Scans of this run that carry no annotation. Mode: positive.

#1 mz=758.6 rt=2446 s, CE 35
[599.5, 999],
[600.5, 405],
[601.5, 129],
[617.3, 38],
[711.4, 60],
[712.5, 38]

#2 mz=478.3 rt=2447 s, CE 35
[337.3, 999],
[460.3, 40]

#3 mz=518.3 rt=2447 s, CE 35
[184.1, 999],
[500.4, 653]

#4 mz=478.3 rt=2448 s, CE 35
[337.3, 999],
[460.2, 42]

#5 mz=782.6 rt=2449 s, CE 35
[502.4, 73],
[520.3, 32],
[598.5, 120],
[599.6, 78],
[721.5, 130],
[722.4, 999],
[723.4, 298]

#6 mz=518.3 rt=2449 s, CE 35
[184.1, 999],
[500.4, 759]

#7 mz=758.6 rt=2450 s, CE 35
[599.5, 999],
[600.5, 388],
[601.6, 138],
[711.2, 35],
[712.5, 45]

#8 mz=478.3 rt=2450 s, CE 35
[337.4, 999],
[460.2, 40]

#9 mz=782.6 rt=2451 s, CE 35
[502.5, 118],
[520.6, 31],
[585.8, 35],
[598.4, 109],
[599.5, 79],
[721.4, 50],
[722.5, 999],
[723.4, 268],
[737.0, 52]

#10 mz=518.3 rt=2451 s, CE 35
[184.1, 999],
[500.4, 731]

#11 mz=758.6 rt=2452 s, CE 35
[599.5, 999],
[600.5, 415],
[601.6, 110],
[711.0, 60],
[711.9, 39],
[712.6, 33]

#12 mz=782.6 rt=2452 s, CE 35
[502.5, 119],
[503.6, 41],
[513.3, 33],
[520.2, 58],
[598.5, 168],
[599.7, 68],
[722.4, 999],
[723.5, 336]

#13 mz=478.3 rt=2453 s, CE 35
[337.4, 999],
[460.2, 47]

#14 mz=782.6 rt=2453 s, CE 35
[471.1, 167],
[502.4, 303],
[503.4, 334],
[505.4, 145],
[507.4, 140],
[520.3, 160],
[521.4, 435],
[600.8, 164],
[611.6, 236],
[723.2, 517],
[724.3, 999],
[724.9, 182],
[737.4, 154],
[765.4, 263]

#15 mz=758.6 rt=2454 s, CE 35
[599.6, 999],
[600.5, 415],
[601.4, 75],
[602.4, 31],
[711.2, 45]

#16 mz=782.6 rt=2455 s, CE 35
[502.4, 738],
[503.4, 372],
[520.5, 182],
[598.3, 93],
[600.5, 228],
[611.5, 114],
[635.3, 82],
[715.1, 118],
[720.2, 141],
[722.2, 170],
[723.2, 435],
[724.4, 999],
[733.6, 83],
[765.3, 284]

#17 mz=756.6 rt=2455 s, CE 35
[598.8, 111],
[599.5, 999]

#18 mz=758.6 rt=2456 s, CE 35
[599.5, 999],
[600.5, 409],
[601.5, 81]

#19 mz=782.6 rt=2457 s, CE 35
[502.6, 71],
[520.3, 95],
[598.5, 142],
[599.5, 41],
[721.4, 139],
[722.4, 999],
[723.4, 265]

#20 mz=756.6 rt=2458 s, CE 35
[598.8, 116],
[599.5, 999],
[711.3, 33]

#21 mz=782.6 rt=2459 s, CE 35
[502.5, 83],
[520.3, 44],
[585.5, 32],
[598.4, 128],
[599.5, 42],
[721.4, 136],
[722.4, 999],
[723.6, 350],
[736.3, 38]

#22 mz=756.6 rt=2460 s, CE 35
[599.4, 999]

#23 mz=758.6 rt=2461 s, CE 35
[599.5, 999],
[600.5, 421],
[601.6, 102]

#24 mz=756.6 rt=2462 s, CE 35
[598.8, 107],
[599.5, 999]

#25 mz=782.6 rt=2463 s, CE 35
[502.5, 166],
[520.5, 109],
[598.4, 98],
[599.6, 58],
[721.6, 184],
[722.5, 999],
[723.5, 471]

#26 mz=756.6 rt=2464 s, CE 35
[599.5, 999]

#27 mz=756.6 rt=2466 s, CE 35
[598.9, 120],
[599.6, 999]

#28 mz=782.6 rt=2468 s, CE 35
[502.4, 128],
[520.4, 91],
[598.6, 111],
[599.7, 57],
[722.4, 999],
[723.4, 271],
[763.7, 33]

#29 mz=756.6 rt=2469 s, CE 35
[598.5, 62],
[599.6, 999]

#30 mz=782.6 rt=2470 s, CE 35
[502.4, 116],
[520.3, 103],
[598.0, 47],
[598.7, 158],
[599.6, 66],
[721.7, 217],
[722.5, 999],
[723.4, 337]

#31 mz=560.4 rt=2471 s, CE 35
[243.2, 248],
[261.3, 437],
[317.5, 33],
[335.3, 347],
[353.4, 999],
[497.4, 161]

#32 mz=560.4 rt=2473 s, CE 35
[187.2, 32],
[243.3, 277],
[261.4, 464],
[279.3, 31],
[317.3, 33],
[335.4, 347],
[353.3, 999],
[497.2, 187]

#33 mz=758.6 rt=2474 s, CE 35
[599.5, 999],
[600.5, 453],
[601.6, 80],
[711.1, 36]

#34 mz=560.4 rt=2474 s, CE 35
[243.3, 256],
[261.3, 436],
[317.4, 36],
[335.3, 401],
[353.3, 999],
[497.3, 183]

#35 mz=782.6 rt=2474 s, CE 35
[502.3, 114],
[598.6, 97],
[599.6, 60],
[701.2, 30],
[721.9, 317],
[722.5, 999],
[723.5, 398]

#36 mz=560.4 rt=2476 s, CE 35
[243.2, 262],
[261.2, 468],
[335.3, 330],
[353.2, 999],
[497.2, 144]

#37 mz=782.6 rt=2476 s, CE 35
[502.4, 208],
[518.2, 36],
[520.5, 76],
[598.5, 132],
[599.6, 53],
[721.6, 184],
[722.4, 999],
[723.5, 384]

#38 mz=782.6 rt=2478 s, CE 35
[502.5, 133],
[520.3, 37],
[598.5, 186],
[599.6, 65],
[722.4, 999],
[723.0, 52],
[723.6, 265]

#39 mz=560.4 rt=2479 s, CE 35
[243.2, 251],
[261.2, 350],
[279.4, 31],
[317.4, 35],
[335.4, 370],
[349.3, 43],
[353.3, 999],
[479.1, 34],
[497.4, 201],
[514.9, 35]

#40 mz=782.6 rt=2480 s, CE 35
[502.5, 141],
[520.5, 93],
[598.5, 177],
[599.5, 118],
[721.8, 130],
[722.4, 999],
[723.5, 367]

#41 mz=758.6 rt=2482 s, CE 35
[599.5, 999],
[600.5, 388],
[601.5, 100],
[711.4, 77],
[712.4, 34]

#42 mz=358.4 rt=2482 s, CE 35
[106.0, 31],
[295.2, 43],
[314.4, 65],
[340.5, 999]

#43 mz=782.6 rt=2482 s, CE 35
[502.4, 78],
[520.4, 102],
[597.8, 40],
[598.6, 118],
[599.5, 45],
[721.6, 122],
[722.4, 999],
[723.5, 276],
[739.4, 33]

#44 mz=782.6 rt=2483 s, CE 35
[444.8, 124],
[502.3, 437],
[503.5, 517],
[511.3, 135],
[520.5, 568],
[521.4, 320],
[586.7, 187],
[590.0, 137],
[600.2, 169],
[611.6, 176],
[723.5, 916],
[724.5, 999],
[739.6, 150],
[765.3, 674]

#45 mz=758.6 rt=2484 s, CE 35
[599.5, 999],
[600.5, 408],
[601.5, 111],
[711.1, 41],
[713.3, 42]

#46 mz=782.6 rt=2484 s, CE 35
[502.5, 94],
[520.3, 69],
[597.9, 38],
[598.7, 74],
[599.5, 39],
[722.4, 999],
[723.4, 321]

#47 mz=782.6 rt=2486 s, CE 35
[502.3, 147],
[520.5, 58],
[565.4, 37],
[598.7, 181],
[599.5, 71],
[721.8, 160],
[722.4, 999],
[723.4, 413],
[764.5, 41]

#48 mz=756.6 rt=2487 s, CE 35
[598.9, 149],
[599.5, 999]

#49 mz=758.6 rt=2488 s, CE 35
[599.5, 999],
[600.5, 502],
[601.5, 117],
[711.4, 33],
[712.7, 43]

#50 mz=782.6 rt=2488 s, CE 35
[502.4, 187],
[520.5, 69],
[598.7, 130],
[599.6, 123],
[635.2, 30],
[656.3, 35],
[701.4, 53],
[719.4, 32],
[721.9, 329],
[722.5, 999],
[723.4, 439],
[736.7, 43],
[764.6, 43]

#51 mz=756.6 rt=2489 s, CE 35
[599.5, 999]

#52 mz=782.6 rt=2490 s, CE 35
[502.5, 52],
[520.5, 32],
[585.0, 48],
[585.8, 30],
[597.5, 31],
[598.6, 103],
[599.6, 100],
[722.3, 999],
[723.4, 264]

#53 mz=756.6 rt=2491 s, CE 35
[599.4, 999]

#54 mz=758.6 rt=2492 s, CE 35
[502.5, 31],
[599.5, 999],
[600.5, 405],
[601.7, 91],
[711.4, 41]

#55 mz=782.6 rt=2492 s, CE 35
[502.3, 42],
[520.4, 83],
[598.6, 158],
[722.3, 999],
[723.4, 325]

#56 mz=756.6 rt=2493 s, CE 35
[598.4, 49],
[599.5, 999]

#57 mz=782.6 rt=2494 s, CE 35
[502.5, 159],
[520.5, 121],
[575.9, 35],
[598.5, 150],
[599.6, 74],
[721.3, 34],
[722.5, 999],
[723.6, 232]

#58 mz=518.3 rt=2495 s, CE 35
[184.1, 313],
[500.5, 999]

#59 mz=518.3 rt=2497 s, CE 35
[184.1, 280],
[500.4, 999]

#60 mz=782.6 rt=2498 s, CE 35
[502.4, 50],
[520.5, 79],
[598.5, 159],
[599.4, 66],
[721.7, 87],
[722.4, 999],
[723.4, 328]

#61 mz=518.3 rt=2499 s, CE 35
[184.1, 272],
[500.4, 999]

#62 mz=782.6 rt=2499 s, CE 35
[453.4, 214],
[473.4, 161],
[502.5, 674],
[503.5, 481],
[520.5, 294],
[521.5, 367],
[586.3, 385],
[600.6, 137],
[630.4, 165],
[719.2, 160],
[723.3, 948],
[724.5, 999],
[736.1, 282],
[765.4, 191]

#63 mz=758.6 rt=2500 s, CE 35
[599.5, 999],
[600.5, 467],
[601.5, 91],
[711.3, 47]

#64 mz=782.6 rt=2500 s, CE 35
[502.3, 83],
[520.3, 111],
[598.5, 139],
[599.4, 38],
[721.5, 79],
[722.5, 999],
[723.5, 266]

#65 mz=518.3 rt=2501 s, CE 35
[184.1, 281],
[500.4, 999]

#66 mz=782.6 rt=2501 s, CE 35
[461.4, 158],
[502.4, 504],
[503.5, 811],
[520.5, 247],
[521.4, 496],
[565.6, 166],
[586.6, 218],
[600.7, 227],
[625.5, 191],
[696.5, 190],
[723.8, 629],
[724.7, 999],
[737.2, 233],
[765.3, 384]

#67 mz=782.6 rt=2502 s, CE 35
[502.5, 110],
[520.4, 73],
[597.6, 69],
[598.5, 64],
[599.6, 71],
[721.6, 163],
[722.5, 999],
[723.5, 358]

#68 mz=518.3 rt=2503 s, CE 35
[184.1, 307],
[500.4, 999]

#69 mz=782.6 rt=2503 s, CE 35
[483.3, 76],
[502.6, 236],
[503.5, 222],
[520.5, 249],
[521.4, 262],
[586.7, 127],
[600.4, 193],
[611.8, 73],
[671.6, 172],
[702.3, 65],
[723.4, 927],
[724.4, 999],
[765.6, 130],
[767.1, 59]

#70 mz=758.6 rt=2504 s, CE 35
[599.5, 999],
[600.5, 397],
[601.5, 72],
[713.4, 32]

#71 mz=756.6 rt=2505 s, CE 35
[599.5, 999]

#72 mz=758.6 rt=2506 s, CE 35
[599.5, 999],
[600.5, 492],
[601.6, 90],
[711.4, 63],
[712.4, 42]

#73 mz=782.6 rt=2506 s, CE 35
[502.6, 116],
[520.5, 48],
[597.4, 70],
[598.6, 141],
[599.7, 51],
[713.6, 45],
[721.5, 150],
[722.4, 999],
[723.3, 251],
[724.0, 49]

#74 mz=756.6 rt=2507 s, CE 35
[599.4, 999]

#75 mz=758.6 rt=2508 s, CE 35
[599.4, 999],
[600.5, 355],
[601.5, 107],
[711.2, 38],
[713.2, 48]

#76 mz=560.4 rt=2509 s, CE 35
[243.3, 260],
[261.3, 492],
[263.3, 38],
[335.4, 235],
[353.3, 999],
[497.5, 51]

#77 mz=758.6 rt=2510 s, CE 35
[502.7, 35],
[599.5, 999],
[600.5, 389],
[601.5, 100],
[711.3, 32],
[712.2, 36],
[713.4, 31]

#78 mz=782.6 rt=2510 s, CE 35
[502.5, 96],
[520.4, 76],
[598.6, 141],
[599.4, 63],
[722.4, 999],
[723.5, 226]

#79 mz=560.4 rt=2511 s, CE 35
[243.3, 270],
[261.3, 469],
[335.3, 204],
[353.3, 999],
[497.3, 60]

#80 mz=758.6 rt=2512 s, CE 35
[599.5, 999],
[600.5, 425],
[601.5, 77],
[713.3, 73]

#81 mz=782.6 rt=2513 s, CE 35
[502.5, 81],
[520.7, 34],
[598.6, 78],
[599.7, 102],
[721.6, 71],
[722.4, 999],
[723.6, 228]

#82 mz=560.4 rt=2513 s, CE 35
[243.2, 248],
[261.3, 501],
[335.4, 231],
[353.3, 999],
[497.3, 53]

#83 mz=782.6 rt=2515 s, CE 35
[502.6, 145],
[520.2, 80],
[597.3, 46],
[598.5, 157],
[721.8, 257],
[722.5, 999],
[723.5, 357]

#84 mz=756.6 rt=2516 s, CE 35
[599.5, 999]

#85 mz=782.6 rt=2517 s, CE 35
[502.5, 108],
[520.3, 76],
[585.8, 37],
[597.5, 32],
[598.5, 154],
[599.6, 69],
[701.4, 31],
[721.8, 301],
[722.5, 999],
[723.4, 438],
[764.3, 34]

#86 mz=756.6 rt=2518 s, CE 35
[599.0, 219],
[599.6, 999]

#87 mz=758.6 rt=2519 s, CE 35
[599.5, 999],
[600.5, 393],
[601.6, 97],
[602.6, 39],
[711.5, 42],
[712.5, 32]

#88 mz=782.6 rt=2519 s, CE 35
[464.5, 30],
[502.5, 96],
[520.5, 167],
[598.6, 115],
[599.6, 42],
[722.4, 999],
[723.4, 298],
[763.7, 56]

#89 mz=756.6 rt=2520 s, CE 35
[598.8, 111],
[599.5, 999]

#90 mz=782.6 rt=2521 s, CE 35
[502.6, 121],
[520.4, 85],
[597.7, 33],
[598.5, 101],
[599.3, 44],
[721.9, 162],
[722.5, 999],
[723.4, 308]

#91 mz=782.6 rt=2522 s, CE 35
[502.6, 432],
[503.6, 824],
[520.4, 448],
[521.4, 360],
[598.5, 361],
[600.5, 557],
[607.6, 512],
[611.5, 257],
[625.6, 198],
[685.5, 227],
[707.7, 216],
[720.4, 179],
[723.4, 718],
[724.5, 999]

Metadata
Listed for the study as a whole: Medicago truncatula, blank sample
Mass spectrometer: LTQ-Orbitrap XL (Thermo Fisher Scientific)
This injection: cultivar: Jemalong A17; tissue: shoot; organism: Medicago truncatula
Dataset: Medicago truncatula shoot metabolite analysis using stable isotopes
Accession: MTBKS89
